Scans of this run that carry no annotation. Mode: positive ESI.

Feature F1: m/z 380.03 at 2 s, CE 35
m/e,Abundance
309.99,16
311.02,40
311.97,100
313.07,11

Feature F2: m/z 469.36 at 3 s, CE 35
m/e,Abundance
233.18,22
235.32,51
237.03,31
297.17,82
311.21,18
313.09,20
315.13,12
367.48,10
368.41,16
369.20,22
371.22,10
398.16,9
413.13,18
415.98,14
419.43,40
420.63,11
421.32,48
421.99,12
422.93,35
424.10,15
425.05,63
426.82,27
427.71,100
428.95,87
429.81,24
438.43,11
442.88,10
443.76,11
445.71,41
446.70,19
449.24,15
450.03,12
450.88,18
457.10,9
458.99,15
460.08,14

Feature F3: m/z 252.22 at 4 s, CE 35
m/e,Abundance
173.06,3
174.12,5
175.14,9
195.09,11
207.10,100
208.16,9
211.04,2
233.02,2
234.13,2

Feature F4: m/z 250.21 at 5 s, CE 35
m/e,Abundance
101.05,5
114.99,31
117.04,14
173.00,100
174.00,11
174.94,10
230.99,6

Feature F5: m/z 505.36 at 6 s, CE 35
m/e,Abundance
271.24,100
458.05,4
459.22,4
460.05,2
464.04,4
485.23,3
486.10,2
487.51,3

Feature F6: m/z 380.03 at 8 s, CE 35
m/e,Abundance
309.98,22
311.08,57
312.00,100
313.05,14

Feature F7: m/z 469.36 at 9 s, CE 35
m/e,Abundance
226.47,8
235.30,100
237.05,16
285.39,9
295.24,7
297.14,23
303.09,16
353.26,7
369.14,10
378.17,7
382.48,7
396.86,15
406.11,9
412.26,25
413.13,13
419.88,7
421.13,8
421.93,17
422.79,34
424.19,21
425.23,37
426.99,72
427.89,58
429.06,50
430.03,8
434.05,6
437.23,7
442.91,8
445.65,30
446.69,10
447.76,17
448.78,17
449.78,17
451.28,46
452.26,7
456.30,8

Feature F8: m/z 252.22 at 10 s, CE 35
m/e,Abundance
175.10,5
195.13,7
207.10,100
208.18,8
233.05,3

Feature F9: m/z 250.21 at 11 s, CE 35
m/e,Abundance
101.03,5
114.94,33
116.14,3
117.07,12
173.03,100
174.02,10
175.04,8
230.88,6

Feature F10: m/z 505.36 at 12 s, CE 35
m/e,Abundance
271.22,100
415.69,2
416.91,2
437.96,8
457.73,4
458.97,4
460.03,3
462.91,7
463.82,4
464.78,3
467.55,2
479.98,2
482.79,2
486.08,5
486.94,4
487.56,2
492.22,2
494.95,2

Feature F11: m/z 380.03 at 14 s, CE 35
m/e,Abundance
309.94,18
310.95,43
311.92,100
312.91,13

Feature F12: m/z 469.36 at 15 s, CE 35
m/e,Abundance
233.23,7
235.30,42
237.29,14
297.23,9
313.14,8
315.06,8
343.73,5
355.84,7
369.05,11
371.31,12
405.20,9
409.85,7
413.07,5
419.48,15
420.34,8
421.87,14
423.16,18
424.08,15
425.08,25
426.46,21
427.49,100
428.86,42
429.73,15
432.68,9
433.95,7
440.02,12
444.52,11
445.85,23
446.97,11
448.03,10
449.43,10
450.17,14
451.05,17
451.83,5
452.44,10
459.38,11

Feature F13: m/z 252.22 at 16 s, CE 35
m/e,Abundance
173.16,3
174.07,3
175.00,8
195.19,9
207.08,100
208.16,10

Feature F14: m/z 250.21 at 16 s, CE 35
m/e,Abundance
100.99,5
114.92,31
115.91,3
117.03,9
173.04,100
174.04,8
175.01,6
195.18,2
230.80,6

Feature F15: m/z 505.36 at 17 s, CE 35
m/e,Abundance
271.27,100
348.08,2
411.76,3
437.86,15
444.56,3
457.86,2
459.13,3
459.94,4
462.84,7
485.14,7
486.99,10
487.80,3

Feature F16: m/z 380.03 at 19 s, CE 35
m/e,Abundance
309.96,16
310.97,43
311.93,100
312.90,12

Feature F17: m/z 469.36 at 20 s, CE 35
m/e,Abundance
235.28,64
237.16,11
291.51,8
297.15,23
303.22,7
308.59,7
311.03,10
313.24,14
315.20,11
329.76,8
368.73,23
369.88,8
387.84,7
394.92,8
407.22,12
413.05,20
417.02,8
420.29,8
421.32,28
422.26,29
423.15,24
423.92,17
425.07,29
426.88,70
427.80,100
428.89,75
433.61,12
437.84,17
442.62,7
445.87,17
447.08,16
447.94,19
449.09,17
451.06,24
452.13,25
456.40,16

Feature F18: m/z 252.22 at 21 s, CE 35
m/e,Abundance
173.02,2
174.13,3
175.07,6
195.10,7
207.09,100
208.12,9
232.60,2

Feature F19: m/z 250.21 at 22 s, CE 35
m/e,Abundance
101.02,5
114.99,33
117.00,13
173.00,100
173.99,12
174.96,10
230.93,6

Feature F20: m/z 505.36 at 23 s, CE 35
m/e,Abundance
271.22,100
437.95,11
457.77,2
459.04,3
459.98,2
462.91,6
464.87,2
467.83,3
485.20,3
486.44,5
487.39,4

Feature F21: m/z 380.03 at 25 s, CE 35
m/e,Abundance
309.98,18
311.00,40
311.98,100
313.05,12

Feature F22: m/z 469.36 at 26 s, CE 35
m/e,Abundance
233.18,18
235.21,100
237.18,12
297.10,32
311.20,10
313.14,8
315.14,12
325.12,9
329.14,8
369.12,21
409.96,8
411.09,8
412.28,7
413.15,9
419.78,19
421.60,19
422.97,21
424.01,12
425.13,29
426.88,68
427.82,90
428.99,48
429.84,10
433.14,8
439.30,8
440.80,18
442.66,12
444.19,20
445.53,31
448.19,7
450.03,17
450.99,24
451.88,17
453.13,14
457.67,12
459.44,9

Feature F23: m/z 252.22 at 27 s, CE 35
m/e,Abundance
173.12,3
174.21,2
175.07,6
195.05,6
207.07,100
208.10,8
233.11,2

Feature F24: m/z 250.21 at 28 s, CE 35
m/e,Abundance
101.10,6
115.01,33
116.84,15
173.02,100
174.05,11
175.01,8
230.96,6

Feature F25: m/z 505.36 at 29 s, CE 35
m/e,Abundance
225.08,2
271.20,100
437.94,9
455.37,3
458.21,3
459.19,3
460.26,2
462.85,4
463.92,3
464.89,2
480.61,2
485.06,3
486.06,2
486.98,6

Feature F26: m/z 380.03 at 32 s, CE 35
m/e,Abundance
309.98,20
310.97,41
311.92,100
312.98,12

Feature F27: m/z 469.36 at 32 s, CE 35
m/e,Abundance
233.23,20
235.23,66
237.09,39
297.17,41
303.40,15
311.04,12
313.23,9
315.18,15
341.26,14
351.17,12
368.33,21
369.05,23
413.30,23
416.45,19
419.11,12
420.00,23
421.81,44
422.86,39
424.00,40
425.12,55
426.16,14
427.12,84
427.97,93
429.01,100
441.03,34
442.19,15
442.87,10
445.68,35
446.76,15
447.64,23
448.56,9
450.92,47
452.18,19
456.19,30
458.90,10
460.25,14

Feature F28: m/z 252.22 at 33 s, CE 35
m/e,Abundance
172.99,2
174.02,3
175.14,4
195.27,7
207.11,100
208.17,9

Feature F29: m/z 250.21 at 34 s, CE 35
m/e,Abundance
101.01,5
114.94,31
116.14,3
117.04,9
173.03,100
174.01,11
175.03,8
230.83,5

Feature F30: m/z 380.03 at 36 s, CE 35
m/e,Abundance
309.96,27
310.96,45
311.94,100
313.03,14

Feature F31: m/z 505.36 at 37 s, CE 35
m/e,Abundance
271.30,100
438.01,9
459.08,4
462.58,3
463.59,4
464.59,3
477.12,2
484.20,2
485.83,3
486.80,3

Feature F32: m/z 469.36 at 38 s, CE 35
m/e,Abundance
235.26,58
237.02,40
261.37,13
292.22,11
297.13,49
311.21,14
313.25,11
329.16,12
330.33,14
348.98,12
368.47,13
369.24,33
392.00,12
396.94,15
412.12,31
413.37,30
415.16,18
419.59,11
421.99,25
423.01,33
423.93,23
425.06,40
427.20,100
427.90,99
429.01,65
431.88,11
433.18,15
441.26,15
444.76,18
445.72,44
446.66,16
449.01,26
450.43,32
451.36,24
455.32,11
458.69,14

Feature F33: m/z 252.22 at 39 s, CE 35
m/e,Abundance
173.00,3
175.16,4
195.14,7
207.07,100
208.12,11
235.33,2

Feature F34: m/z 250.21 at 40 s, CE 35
m/e,Abundance
101.03,5
114.98,29
116.04,2
117.03,13
173.05,100
174.07,9
175.00,7
230.91,4

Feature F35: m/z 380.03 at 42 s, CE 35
m/e,Abundance
309.95,20
310.97,39
311.93,100
312.89,13

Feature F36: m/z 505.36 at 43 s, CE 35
m/e,Abundance
271.25,100
438.05,8
459.13,3
462.93,3
464.82,2
486.46,2
487.30,3
488.46,2

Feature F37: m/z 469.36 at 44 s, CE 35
m/e,Abundance
235.19,65
237.18,29
297.22,36
311.13,17
313.22,11
329.23,12
335.40,8
339.60,9
354.04,7
368.83,15
371.43,10
398.51,13
407.11,9
410.69,12
411.38,8
419.38,18
421.78,19
422.88,30
424.12,12
425.13,41
426.33,29
427.22,47
427.87,100
428.98,59
432.09,14
439.78,13
441.38,15
442.67,9
445.46,36
446.78,20
447.70,15
449.40,17
450.25,13
451.37,44
458.01,18
459.08,8

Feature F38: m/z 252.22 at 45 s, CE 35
m/e,Abundance
173.13,2
174.29,2
175.21,5
195.00,8
207.10,100
208.18,12

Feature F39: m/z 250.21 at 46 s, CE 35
m/e,Abundance
100.97,6
114.97,32
116.21,2
117.04,11
173.01,100
173.98,12
175.01,6
230.98,6

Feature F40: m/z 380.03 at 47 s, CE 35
m/e,Abundance
310.01,39
311.03,41
311.99,100
312.96,12

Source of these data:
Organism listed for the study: Lotus japonicus
Instrument: LTQ-FT (Thermo Fisher Scientific)
This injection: organism: Lotus japonicus; tissue: flower; ecotype: B-129
Project: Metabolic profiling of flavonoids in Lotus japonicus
